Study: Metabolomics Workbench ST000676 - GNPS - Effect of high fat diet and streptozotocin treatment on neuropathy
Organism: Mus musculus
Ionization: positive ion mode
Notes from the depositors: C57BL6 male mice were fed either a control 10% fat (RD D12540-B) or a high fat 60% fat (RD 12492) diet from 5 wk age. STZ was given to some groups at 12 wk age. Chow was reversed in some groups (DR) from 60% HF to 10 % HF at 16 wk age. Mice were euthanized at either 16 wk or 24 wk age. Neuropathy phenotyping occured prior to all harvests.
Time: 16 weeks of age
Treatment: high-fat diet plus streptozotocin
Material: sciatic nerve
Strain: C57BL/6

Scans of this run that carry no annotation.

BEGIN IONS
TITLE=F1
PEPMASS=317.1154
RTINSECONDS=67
95.0876 19
141.1266 27
164.1594 20
213.2413 27
246.2335 70
256.9614 83
263.2371 22
264.2351 41
264.2467 43
281.2502 108
282.2501 537
299.2587 48
300.2619 306
317.1145 999
END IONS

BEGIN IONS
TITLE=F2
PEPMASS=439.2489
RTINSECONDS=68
59.0624 177
71.0481 54
83.0488 58
111.0450 203
119.0884 999
133.0668 197
261.1128 827
263.1160 173
305.1781 224
318.9653 115
319.1582 191
338.2028 216
360.8572 163
379.2354 42
END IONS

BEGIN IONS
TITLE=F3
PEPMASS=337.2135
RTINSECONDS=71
59.0615 941
133.0638 131
159.1137 64
187.1108 48
216.9440 54
279.0979 72
319.2606 29
337.2090 999
END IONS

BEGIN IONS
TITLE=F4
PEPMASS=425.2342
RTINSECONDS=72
99.0461 103
119.0844 66
133.0642 999
135.0791 124
141.0908 114
159.1172 352
177.1218 72
187.1111 351
193.1216 60
233.1221 118
249.1114 137
291.1602 736
379.2271 65
425.2332 713
END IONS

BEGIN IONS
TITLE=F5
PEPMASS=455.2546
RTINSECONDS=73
59.0622 409
119.0857 60
314.2391 39
395.1620 13
455.2540 999
END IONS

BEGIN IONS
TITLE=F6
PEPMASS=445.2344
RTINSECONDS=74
57.0715 20
59.0629 151
165.0942 13
234.1847 20
316.1793 56
333.1104 24
384.8775 20
400.2114 20
400.2496 118
427.3308 7
428.2095 7
428.3085 105
428.3336 14
445.2396 999
END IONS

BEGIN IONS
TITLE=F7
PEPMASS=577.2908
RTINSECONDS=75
59.0626 89
177.1084 18
419.1845 21
525.8831 23
560.3936 24
577.2926 999
END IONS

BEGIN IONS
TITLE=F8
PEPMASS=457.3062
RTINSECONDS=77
59.0619 180
119.0872 85
121.0985 28
133.1041 81
135.0773 30
156.1373 37
157.1399 43
161.1313 289
337.2077 140
345.9337 32
397.2265 51
399.2476 34
440.3359 72
457.2997 999
END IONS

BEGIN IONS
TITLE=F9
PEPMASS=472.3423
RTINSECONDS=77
85.0300 18
119.0855 100
131.0842 9
187.0937 12
263.1277 15
397.2029 10
437.3127 10
455.2421 291
472.3419 999
END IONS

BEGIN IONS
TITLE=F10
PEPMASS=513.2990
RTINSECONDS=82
59.0630 137
134.0914 30
327.1959 61
453.0649 25
453.1580 421
453.2001 53
453.2407 19
454.1757 19
454.2231 65
472.1838 19
513.2949 999
END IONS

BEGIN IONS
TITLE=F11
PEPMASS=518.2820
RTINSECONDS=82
76.0801 17
88.1126 473
103.0855 15
119.0836 49
159.0585 19
240.2314 15
415.2097 30
415.2283 20
416.2125 20
499.8861 77
501.2455 33
501.2701 99
518.2797 999
END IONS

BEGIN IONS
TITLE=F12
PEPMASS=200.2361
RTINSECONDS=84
54.9881 67
98.9758 999
140.0014 177
159.0320 91
200.2370 690
END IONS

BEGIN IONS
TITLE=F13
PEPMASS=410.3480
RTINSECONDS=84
89.0596 84
132.1426 28
133.0841 92
151.0984 27
177.1108 59
195.1201 96
239.1510 618
243.2341 28
328.1920 64
350.1736 97
393.1805 35
393.2308 44
393.3237 483
410.3519 999
END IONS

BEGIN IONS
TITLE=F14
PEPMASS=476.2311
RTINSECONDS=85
88.1119 31
375.1222 60
431.1729 999
435.1217 71
459.2870 121
476.2354 522
END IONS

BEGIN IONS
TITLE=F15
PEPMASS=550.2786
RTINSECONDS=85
119.0875 418
131.0885 47
133.0641 47
237.1618 270
265.1132 50
367.2726 78
399.1768 118
437.2025 64
438.1962 85
490.2184 90
507.2691 126
509.1859 264
533.2501 999
533.3199 47
END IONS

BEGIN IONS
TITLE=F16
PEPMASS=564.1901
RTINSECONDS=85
119.0850 109
133.0632 25
279.1231 44
413.1969 91
439.1368 20
547.2704 389
547.3232 16
564.1846 999
END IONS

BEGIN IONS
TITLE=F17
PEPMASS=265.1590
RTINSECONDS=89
91.0538 47
103.0095 43
121.0258 56
129.0665 64
131.0869 96
133.0649 79
145.0104 34
149.0231 999
159.0795 394
191.0684 39
205.0799 117
205.1054 40
223.0964 47
265.1630 501
END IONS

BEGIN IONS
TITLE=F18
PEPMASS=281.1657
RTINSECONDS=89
121.0278 30
122.0318 43
149.0234 478
150.0253 787
151.0275 999
205.0841 49
206.0877 92
207.0903 165
281.1668 249
END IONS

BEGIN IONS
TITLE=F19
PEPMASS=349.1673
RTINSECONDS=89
89.0575 25
93.0703 20
133.0834 24
187.1131 29
195.1229 44
254.9026 17
267.1582 404
285.1737 13
286.8919 27
289.1527 113
296.9152 55
308.1951 93
331.9479 68
349.1668 999
END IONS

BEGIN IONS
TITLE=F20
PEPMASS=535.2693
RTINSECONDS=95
59.0622 145
88.1137 8
162.9513 6
229.0008 9
363.1632 6
433.1158 7
453.1904 24
472.8961 10
476.2177 23
476.2429 7
477.2028 10
490.2129 12
533.5756 21
535.2691 999
END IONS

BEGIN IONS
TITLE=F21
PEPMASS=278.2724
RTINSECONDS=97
89.0604 116
97.9881 41
98.9752 392
107.0714 205
149.0229 999
158.0117 996
159.0045 83
176.9519 65
205.0843 344
218.0342 191
218.0684 120
243.1221 64
261.2430 722
261.2721 40
END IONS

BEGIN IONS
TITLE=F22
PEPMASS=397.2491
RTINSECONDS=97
59.0636 391
119.0245 58
119.0387 22
119.0839 53
133.0619 92
133.0736 15
135.0782 62
175.1093 26
207.1021 57
256.9594 85
263.1270 105
271.1593 66
379.3311 52
397.2505 999
END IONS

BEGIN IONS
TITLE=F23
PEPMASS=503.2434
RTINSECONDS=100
59.0620 128
88.1114 63
105.0679 26
119.0837 71
120.9690 37
263.1254 36
297.0648 65
339.2887 36
340.2944 92
383.1855 31
444.2716 27
459.2562 32
460.2509 169
503.2440 999
END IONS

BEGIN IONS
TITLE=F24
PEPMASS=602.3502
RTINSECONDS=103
119.0858 103
271.1324 25
289.1508 38
324.2141 36
416.2503 37
421.2105 48
485.2641 29
540.2309 47
544.3313 26
544.3441 74
557.2698 57
557.2992 232
585.4575 44
602.3560 999
END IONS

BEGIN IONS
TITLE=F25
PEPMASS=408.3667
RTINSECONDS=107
149.0196 98
149.0285 143
155.1203 43
167.0342 91
195.1206 167
240.1458 53
241.2156 35
279.1461 71
302.1474 40
363.3088 206
373.2966 77
390.3367 56
391.2843 259
408.3631 999
END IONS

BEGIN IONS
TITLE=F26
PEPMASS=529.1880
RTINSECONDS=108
59.0615 22
266.9559 24
409.1633 20
473.1282 523
488.2061 16
529.1849 999
END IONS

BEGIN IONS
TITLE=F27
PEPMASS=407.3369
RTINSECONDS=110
59.0695 154
88.1093 125
89.0594 63
129.0495 113
129.1008 113
133.0890 115
239.1511 773
301.1492 260
325.2255 120
347.1839 62
347.1970 124
347.2930 186
349.1802 249
407.3388 999
END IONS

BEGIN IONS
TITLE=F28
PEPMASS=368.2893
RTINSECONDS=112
81.0745 33
88.1130 154
89.1119 40
89.1201 34
90.0878 12
102.0925 31
119.0819 27
201.1277 78
333.1817 22
333.2737 17
351.2073 69
351.2388 11
351.2889 92
368.2856 999
END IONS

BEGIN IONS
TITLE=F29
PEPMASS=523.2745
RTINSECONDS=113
59.0620 146
104.1061 186
105.1099 50
124.9999 49
184.0723 999
185.0752 247
340.2932 53
446.2759 33
505.3427 688
521.6942 44
END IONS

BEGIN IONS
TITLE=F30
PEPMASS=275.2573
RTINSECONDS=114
98.9784 96
107.0694 119
113.9491 158
132.9629 177
154.9765 287
163.1057 214
163.1205 196
173.0918 152
214.9458 113
215.0256 423
215.0358 169
256.9621 999
258.1146 247
275.2571 510
END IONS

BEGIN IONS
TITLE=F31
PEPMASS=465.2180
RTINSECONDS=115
119.0845 63
131.0860 69
220.1249 294
223.1472 153
225.0661 69
235.1468 999
237.1653 307
281.1100 147
299.1205 104
301.1352 114
313.1379 78
331.1465 691
405.1779 68
465.2192 436
END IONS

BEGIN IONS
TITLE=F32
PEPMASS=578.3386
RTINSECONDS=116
88.1122 196
119.0853 7
282.2758 29
300.2882 25
321.2076 8
435.1685 82
457.2037 237
475.2053 11
491.2329 17
517.1550 12
518.2563 239
533.2991 16
578.3364 999
END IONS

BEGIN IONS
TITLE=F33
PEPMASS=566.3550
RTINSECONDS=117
59.0626 67
102.1266 60
119.0838 62
133.0637 52
325.1213 30
367.2826 143
429.1967 43
465.1731 44
465.1859 57
472.1789 26
508.3051 222
525.2355 68
549.2792 128
566.3538 999
END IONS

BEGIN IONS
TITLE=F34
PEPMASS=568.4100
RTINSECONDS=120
184.0725 105
492.3445 57
510.3558 999
568.4083 162
END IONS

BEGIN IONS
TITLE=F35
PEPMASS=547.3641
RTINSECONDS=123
59.0626 119
119.0851 7
433.1590 6
489.2215 6
545.6414 10
547.3616 999
END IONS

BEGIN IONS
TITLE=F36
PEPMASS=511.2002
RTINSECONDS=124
86.0976 37
104.1076 215
105.1109 54
124.9997 56
184.0730 999
185.0761 285
328.2919 59
455.1370 78
492.3467 48
493.3486 547
511.1983 271
END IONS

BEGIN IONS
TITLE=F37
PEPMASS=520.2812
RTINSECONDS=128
313.1213 188
447.1948 320
503.2553 999
520.2847 200
END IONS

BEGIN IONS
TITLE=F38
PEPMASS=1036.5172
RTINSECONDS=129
119.0853 31
397.1995 59
506.3578 34
531.2747 999
548.3008 511
1036.5096 491
END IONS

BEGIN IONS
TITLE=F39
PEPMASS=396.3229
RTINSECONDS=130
133.0984 114
185.1324 96
189.1634 99
195.1239 216
196.1247 253
197.1272 261
203.1771 167
269.2252 449
287.2363 687
295.1954 824
305.2498 98
361.2719 194
379.2860 999
379.3306 546
END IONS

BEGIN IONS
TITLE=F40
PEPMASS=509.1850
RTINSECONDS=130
223.0507 64
279.1152 26
321.0267 25
335.1765 24
368.2862 61
379.0936 44
380.0945 32
397.0653 21
435.1589 16
436.1686 19
448.2270 41
453.1243 160
492.2234 88
509.1841 999
END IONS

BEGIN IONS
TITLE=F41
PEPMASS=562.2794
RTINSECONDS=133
119.0873 43
441.2069 873
461.1800 41
501.1693 60
502.2585 999
531.2681 68
END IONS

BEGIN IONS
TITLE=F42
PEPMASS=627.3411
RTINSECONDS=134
97.0770 430
139.1271 101
231.1694 45
301.1312 26
301.1471 51
301.2133 34
327.2300 18
509.2752 22
531.2800 34
567.2596 23
610.2430 85
627.3383 999
END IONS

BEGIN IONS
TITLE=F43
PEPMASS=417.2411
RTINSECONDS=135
119.0849 39
120.0886 18
296.1918 70
297.1952 101
301.2157 16
339.2364 34
357.2157 28
376.1808 20
399.2403 18
399.2769 41
399.3277 18
400.2864 18
400.3284 28
417.2411 999
END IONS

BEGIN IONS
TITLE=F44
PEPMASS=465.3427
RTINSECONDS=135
173.0193 35
292.3000 164
293.3031 999
310.3088 118
311.3127 627
391.2791 161
447.3053 703
463.8422 37
END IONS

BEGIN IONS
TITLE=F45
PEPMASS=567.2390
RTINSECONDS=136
59.0624 484
59.0727 66
446.2186 187
464.3169 191
507.2560 100
507.3180 199
509.2177 500
509.2479 870
509.2851 870
509.3801 999
END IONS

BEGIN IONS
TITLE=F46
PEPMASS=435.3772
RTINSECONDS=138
59.0614 165
117.0091 87
147.0224 123
159.0192 63
165.0321 172
183.0404 198
229.0027 779
353.2548 94
377.1146 78
377.1999 247
379.1074 124
394.1554 93
417.1558 150
435.3814 999
END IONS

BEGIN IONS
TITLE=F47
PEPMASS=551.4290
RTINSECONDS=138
119.0878 143
120.0907 39
236.1444 41
237.1593 55
238.1669 79
295.1953 830
309.1144 35
313.2044 47
439.1353 54
464.3156 43
491.1568 89
491.2402 41
534.2852 689
551.4358 999
END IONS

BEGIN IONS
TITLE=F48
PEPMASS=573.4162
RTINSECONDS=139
160.9875 9
217.0467 9
217.0576 21
235.0639 10
261.0461 19
295.1142 8
317.1711 8
317.1811 11
317.2007 12
453.1851 155
453.2182 10
454.1848 10
513.1959 8
573.4132 999
END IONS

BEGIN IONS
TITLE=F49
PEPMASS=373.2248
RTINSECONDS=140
59.0623 93
235.1502 136
246.2276 209
264.2424 202
295.2003 999
313.3259 157
315.1833 95
324.2545 128
338.2888 98
338.3171 224
355.2195 318
356.1116 201
356.2687 168
356.2810 479
END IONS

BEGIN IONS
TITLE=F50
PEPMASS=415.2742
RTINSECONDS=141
119.0852 262
135.0806 41
295.1939 999
313.2040 53
355.2164 157
355.2556 84
END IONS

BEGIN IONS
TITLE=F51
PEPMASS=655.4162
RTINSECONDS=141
125.1076 20
301.1378 134
301.2136 51
377.1292 33
377.1920 17
377.2704 62
431.1278 18
551.1222 16
595.1365 25
595.4257 19
637.3074 102
638.2966 28
638.4034 21
655.4194 999
END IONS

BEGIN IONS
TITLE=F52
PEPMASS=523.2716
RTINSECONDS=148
59.0620 130
88.1120 10
184.0724 11
185.0718 10
223.1364 11
235.1441 62
331.1465 24
403.2094 65
403.2381 13
427.1529 11
463.2133 28
463.2326 16
521.6194 13
523.2733 999
END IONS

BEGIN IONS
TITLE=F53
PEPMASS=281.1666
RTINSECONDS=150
121.0269 32
122.0325 32
123.0333 38
149.0227 546
150.0255 758
151.0274 999
205.0876 31
206.0872 65
207.0899 134
281.1660 255
END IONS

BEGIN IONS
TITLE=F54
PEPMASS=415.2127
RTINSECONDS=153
115.0518 43
119.0845 745
135.0801 135
295.1076 46
295.1866 52
295.1974 67
295.2215 46
309.2088 47
333.2940 74
355.0357 51
355.1197 76
355.2472 76
379.3026 53
415.2069 999
END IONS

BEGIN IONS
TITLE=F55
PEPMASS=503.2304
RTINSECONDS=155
88.1116 58
147.0168 189
159.0314 28
175.0096 89
321.0337 567
323.2186 140
377.0900 916
377.1241 184
383.2406 131
433.1351 93
433.1527 134
433.1680 182
447.1703 94
503.2233 999
END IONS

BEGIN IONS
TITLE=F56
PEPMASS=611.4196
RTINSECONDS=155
59.0608 9
219.1842 12
285.1701 13
356.0619 22
465.2497 9
507.1656 36
507.1926 9
524.3489 36
524.3780 45
526.2853 35
553.2470 9
611.4166 999
END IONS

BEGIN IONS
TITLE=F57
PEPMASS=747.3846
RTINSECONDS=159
111.0921 428
217.1059 16
660.2770 28
687.3099 29
689.4577 14
747.3893 999
END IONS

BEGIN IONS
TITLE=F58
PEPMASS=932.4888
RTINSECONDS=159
581.2437 87
637.3062 999
654.3330 570
932.4786 229
END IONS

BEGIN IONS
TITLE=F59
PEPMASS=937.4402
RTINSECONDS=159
301.1415 351
659.2888 887
937.4392 999
END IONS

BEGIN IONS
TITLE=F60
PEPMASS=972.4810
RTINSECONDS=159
581.2430 129
637.3058 999
638.3092 68
654.3328 378
972.4819 382
END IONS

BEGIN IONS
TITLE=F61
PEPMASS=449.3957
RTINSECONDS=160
59.0626 402
59.0859 60
189.1604 46
391.2199 66
431.3584 23
449.3999 999
END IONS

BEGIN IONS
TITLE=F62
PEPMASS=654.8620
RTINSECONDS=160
337.0251 56
393.0873 58
469.1190 39
525.1812 169
526.1855 49
581.2441 573
582.2480 209
637.3063 999
638.3111 740
END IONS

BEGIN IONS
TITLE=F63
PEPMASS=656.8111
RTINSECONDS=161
525.1754 43
526.1819 40
527.1860 69
581.2430 200
582.2490 83
583.2513 327
637.3069 608
638.3119 52
639.3139 999
640.3194 87
654.3328 109
656.8072 243
END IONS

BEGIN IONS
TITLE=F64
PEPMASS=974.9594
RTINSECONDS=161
581.2403 106
637.3054 999
638.3094 114
639.3114 52
640.3175 33
654.3306 242
655.3337 31
659.2862 695
660.2870 39
966.4462 51
974.9587 981
END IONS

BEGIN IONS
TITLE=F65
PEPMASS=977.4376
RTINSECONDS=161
659.2868 891
660.2900 55
977.4387 999
END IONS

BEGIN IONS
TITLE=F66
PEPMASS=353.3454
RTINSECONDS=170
69.0688 30
74.0962 99
75.1020 66
83.0852 20
98.0619 49
128.9559 32
135.1110 25
151.1434 44
293.1763 24
308.2943 594
336.2538 39
336.3287 164
353.3476 999
END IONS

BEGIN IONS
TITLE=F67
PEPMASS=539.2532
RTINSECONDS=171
104.1077 28
107.0506 23
131.0843 57
159.0735 31
159.0830 65
175.0138 28
175.0290 29
184.0720 186
231.0777 55
261.1134 137
477.2578 60
483.1843 42
483.2040 79
539.2576 999
END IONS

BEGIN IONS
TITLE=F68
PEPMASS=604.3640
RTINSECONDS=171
74.0975 108
191.1011 8
263.1207 19
325.2701 134
326.2622 18
326.2840 94
397.1823 17
427.3159 18
441.3300 12
461.2027 6
517.2822 29
531.2489 13
531.2709 105
604.3627 999
END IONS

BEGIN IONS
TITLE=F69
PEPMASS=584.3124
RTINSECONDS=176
159.0804 121
175.0166 37
231.0754 36
371.2364 24
483.1884 113
524.2468 19
526.2604 50
539.2550 602
584.3154 999
END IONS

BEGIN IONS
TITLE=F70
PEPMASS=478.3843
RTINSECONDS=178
88.1125 999
168.0019 40
355.0710 52
END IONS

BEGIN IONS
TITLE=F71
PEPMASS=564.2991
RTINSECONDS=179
161.9610 30
235.9958 32
443.2256 557
461.2431 77
504.2790 999
564.3000 508
END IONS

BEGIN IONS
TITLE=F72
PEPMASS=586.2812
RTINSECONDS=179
243.9710 174
445.2515 77
488.3357 50
525.2269 999
525.2626 32
526.2578 756
541.2628 210
586.2839 849
END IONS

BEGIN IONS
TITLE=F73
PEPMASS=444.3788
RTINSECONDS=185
59.0624 285
185.1199 36
267.2718 27
310.2128 36
324.2348 70
377.3061 14
377.3417 23
384.2380 14
395.3185 9
395.3480 14
427.3192 30
427.3747 30
427.4001 15
444.3812 999
END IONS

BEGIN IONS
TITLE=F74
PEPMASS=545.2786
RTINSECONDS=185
183.0412 142
229.0021 283
379.1118 88
435.1701 999
545.2780 477
END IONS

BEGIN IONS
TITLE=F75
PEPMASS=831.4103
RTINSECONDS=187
301.1392 103
553.2551 999
771.5018 78
814.3612 53
831.4052 307
END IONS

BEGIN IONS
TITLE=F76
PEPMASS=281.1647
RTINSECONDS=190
121.0260 41
122.0303 44
149.0219 567
150.0248 779
151.0272 999
205.0853 37
206.0852 89
207.0911 174
281.1645 262
END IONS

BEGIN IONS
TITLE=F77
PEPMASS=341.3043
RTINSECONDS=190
59.0610 36
229.0396 53
301.1424 53
323.2233 999
END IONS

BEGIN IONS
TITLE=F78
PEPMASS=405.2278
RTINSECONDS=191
171.1081 20
323.2251 604
341.2379 28
345.2163 83
345.2938 28
364.2498 71
387.3614 29
405.2288 999
END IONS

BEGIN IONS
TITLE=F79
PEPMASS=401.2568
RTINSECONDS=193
159.1201 72
291.2620 73
311.2816 75
312.2998 482
323.2252 999
340.3598 158
341.0988 303
341.3576 530
341.3878 79
343.3018 79
366.3135 82
383.2563 70
383.3273 112
401.2581 414
END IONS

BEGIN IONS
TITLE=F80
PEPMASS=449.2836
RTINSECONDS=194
59.0621 324
104.9924 84
307.2515 30
315.2251 47
367.2819 999
389.2634 323
393.0655 66
449.2841 404
END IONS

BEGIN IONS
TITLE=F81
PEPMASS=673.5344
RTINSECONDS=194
329.2421 999
367.2814 191
389.2623 55
673.5341 742
END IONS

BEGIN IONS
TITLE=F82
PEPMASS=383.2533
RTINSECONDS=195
301.1414 51
323.2258 843
324.2320 43
341.2383 34
383.2545 999
END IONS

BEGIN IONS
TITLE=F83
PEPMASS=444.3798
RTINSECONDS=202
59.0624 313
185.1174 22
309.2120 10
310.2131 34
323.2259 67
324.2295 193
384.2527 45
384.2790 14
386.2580 13
395.3207 12
409.3683 17
427.2379 12
427.3731 52
444.3795 999
END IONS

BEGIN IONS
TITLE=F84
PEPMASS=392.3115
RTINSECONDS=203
113.1327 35
149.0223 999
150.0257 520
167.0334 146
168.0356 80
279.1586 58
280.1627 84
END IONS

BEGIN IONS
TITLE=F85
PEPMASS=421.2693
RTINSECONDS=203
59.0624 48
112.9974 143
143.1538 37
169.0253 623
256.9973 82
326.0476 42
338.9681 202
385.3388 61
386.2051 46
386.3378 395
404.3155 31
404.3524 110
421.2730 999
END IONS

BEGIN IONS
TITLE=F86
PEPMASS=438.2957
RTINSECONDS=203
113.0000 114
169.0255 708
378.1257 68
397.2935 87
421.2736 999
438.2991 358
END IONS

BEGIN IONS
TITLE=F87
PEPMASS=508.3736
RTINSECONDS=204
88.1123 485
118.0876 72
118.1177 72
167.9904 17
230.2477 60
361.1635 101
366.1076 101
367.2657 25
367.2896 114
397.3009 26
490.4433 59
508.3799 999
END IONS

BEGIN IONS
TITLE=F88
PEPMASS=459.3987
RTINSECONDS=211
59.0621 575
301.1383 999
392.3287 213
END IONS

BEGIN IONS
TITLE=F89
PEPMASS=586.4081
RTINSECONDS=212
119.0835 105
135.0796 112
273.2577 40
281.1301 54
435.3199 67
551.4851 57
569.3860 999
586.4058 442
END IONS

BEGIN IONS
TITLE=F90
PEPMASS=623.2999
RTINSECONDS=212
59.0610 103
528.2258 43
545.9258 15
563.2155 29
563.2390 29
623.3027 999
END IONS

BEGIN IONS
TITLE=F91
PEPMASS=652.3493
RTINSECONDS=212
88.1138 119
413.2715 24
596.3112 29
635.3135 10
635.3740 29
652.3539 999
END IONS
